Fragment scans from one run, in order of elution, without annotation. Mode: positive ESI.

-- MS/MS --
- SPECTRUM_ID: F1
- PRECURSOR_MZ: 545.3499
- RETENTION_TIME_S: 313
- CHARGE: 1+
mz	norm. int.
267.2097	16
299.9772	35
305.3285	17
307.0315	14
322.2492	15
388.3112	15
415.0977	14
431.3556	12
481.5128	13
482.3321	19
486.2010	18
489.2298	47
501.3485	16
509.4924	23
517.9737	22
527.2811	83
536.1173	100
537.0916	15

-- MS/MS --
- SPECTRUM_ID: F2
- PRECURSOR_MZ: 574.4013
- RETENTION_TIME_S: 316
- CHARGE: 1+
mz	norm. int.
102.1288	57
160.0878	60
179.9871	76
305.3533	57
309.3835	85
327.9304	58
375.1726	100
399.0901	66
532.4083	72

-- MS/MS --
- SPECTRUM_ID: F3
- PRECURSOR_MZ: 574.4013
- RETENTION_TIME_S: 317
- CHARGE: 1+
mz	norm. int.
291.3495	14
295.2287	11
437.2106	20
459.3027	25
475.9502	15
477.3167	12
487.2648	28
489.1648	26
489.9786	11
516.2753	18
517.2856	28
533.0819	14
537.3107	17
538.5121	14
547.1576	13
555.5432	30
556.4021	100
557.3839	65

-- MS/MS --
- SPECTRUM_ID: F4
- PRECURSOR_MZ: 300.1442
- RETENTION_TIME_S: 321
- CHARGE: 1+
mz	norm. int.
100.1163	10
112.1392	7
144.9191	6
160.9053	5
168.0554	13
202.2373	9
211.2094	9
239.2527	6
240.1512	29
240.9247	7
241.9817	6
257.2095	13
259.1120	11
265.2704	11
268.1929	6
270.1241	15
282.2653	87
283.2903	100

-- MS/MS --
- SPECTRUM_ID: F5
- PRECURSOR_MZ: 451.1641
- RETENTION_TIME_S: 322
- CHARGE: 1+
mz	norm. int.
331.1439	1
377.1287	1
387.0063	19
395.0294	100
432.3722	2
433.1729	17
442.7206	17

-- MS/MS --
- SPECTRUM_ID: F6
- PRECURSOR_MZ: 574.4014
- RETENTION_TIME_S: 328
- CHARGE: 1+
mz	norm. int.
361.1437	9
387.2947	13
431.2129	10
457.0099	10
459.1958	12
476.9973	9
487.2801	31
488.2528	17
489.1475	14
514.0638	21
515.0865	11
516.1658	11
527.1647	11
538.0427	9
555.3934	36
556.4232	100
557.3140	67
565.2240	24

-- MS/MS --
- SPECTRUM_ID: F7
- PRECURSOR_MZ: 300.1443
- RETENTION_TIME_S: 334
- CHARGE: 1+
mz	norm. int.
128.0542	6
160.1862	11
166.1696	7
167.9831	8
199.1302	7
216.2055	5
225.0273	8
226.1280	11
228.9163	11
240.0947	28
241.0555	13
257.1655	16
258.2034	9
265.2387	6
272.1189	10
281.1131	6
282.1418	100
283.3346	40

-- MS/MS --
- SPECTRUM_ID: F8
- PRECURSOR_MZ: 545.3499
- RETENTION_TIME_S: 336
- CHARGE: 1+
mz	norm. int.
140.9096	11
182.2317	32
184.0996	23
251.1003	19
307.1589	20
323.1432	58
343.0329	11
355.3215	27
383.3077	11
412.8598	22
428.2585	22
457.1269	15
460.3910	24
513.2978	22
514.3482	15
526.4925	24
527.4239	100
528.4312	18

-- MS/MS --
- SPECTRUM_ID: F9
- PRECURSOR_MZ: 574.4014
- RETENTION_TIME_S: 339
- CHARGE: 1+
mz	norm. int.
325.1301	11
347.2408	17
435.2190	17
460.3591	13
487.3589	47
510.2689	11
511.2186	13
514.3059	12
516.2277	34
537.3307	17
538.4100	26
539.2971	14
542.3743	15
555.4269	93
556.3947	100
557.3549	54
565.9677	11
574.3997	51

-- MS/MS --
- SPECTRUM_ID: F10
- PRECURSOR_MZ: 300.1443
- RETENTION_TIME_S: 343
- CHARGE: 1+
mz	norm. int.
90.0122	6
98.0623	6
111.0903	7
128.0584	13
146.0015	9
164.8643	5
166.1366	7
168.1799	6
187.1427	7
201.1779	12
208.1895	8
212.9545	8
247.3041	6
264.1470	21
269.2912	10
281.1612	8
282.1884	65
283.3296	100

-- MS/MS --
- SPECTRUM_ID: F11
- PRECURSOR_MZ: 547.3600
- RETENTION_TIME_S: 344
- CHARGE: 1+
mz	norm. int.
357.2073	3
403.4019	3
417.1133	9
418.1687	4
446.6513	5
448.9865	11
457.0491	4
487.1658	24
488.2517	12
489.2207	7
501.3589	4
503.4001	3
511.3764	11
512.4000	16
528.7524	15
529.3671	34
530.2426	100
538.3997	10

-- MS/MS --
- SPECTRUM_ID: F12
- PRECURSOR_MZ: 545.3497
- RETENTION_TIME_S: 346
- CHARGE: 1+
mz	norm. int.
183.9803	17
289.1460	45
309.1084	16
339.1044	20
357.1950	21
373.1309	53
379.0557	26
417.2652	15
421.4344	40
431.3632	40
471.3108	12
482.0694	33
485.2999	31
491.5319	15
503.1855	21
527.1318	100
528.1440	57
535.9651	33

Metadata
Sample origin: Homo sapiens
Mass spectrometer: LTQ Velos ETD
Study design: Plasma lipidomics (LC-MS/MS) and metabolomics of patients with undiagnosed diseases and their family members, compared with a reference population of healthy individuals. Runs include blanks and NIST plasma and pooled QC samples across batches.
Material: blood plasma
Method: LC-MS/MS lipidomics, positive mode
Clinical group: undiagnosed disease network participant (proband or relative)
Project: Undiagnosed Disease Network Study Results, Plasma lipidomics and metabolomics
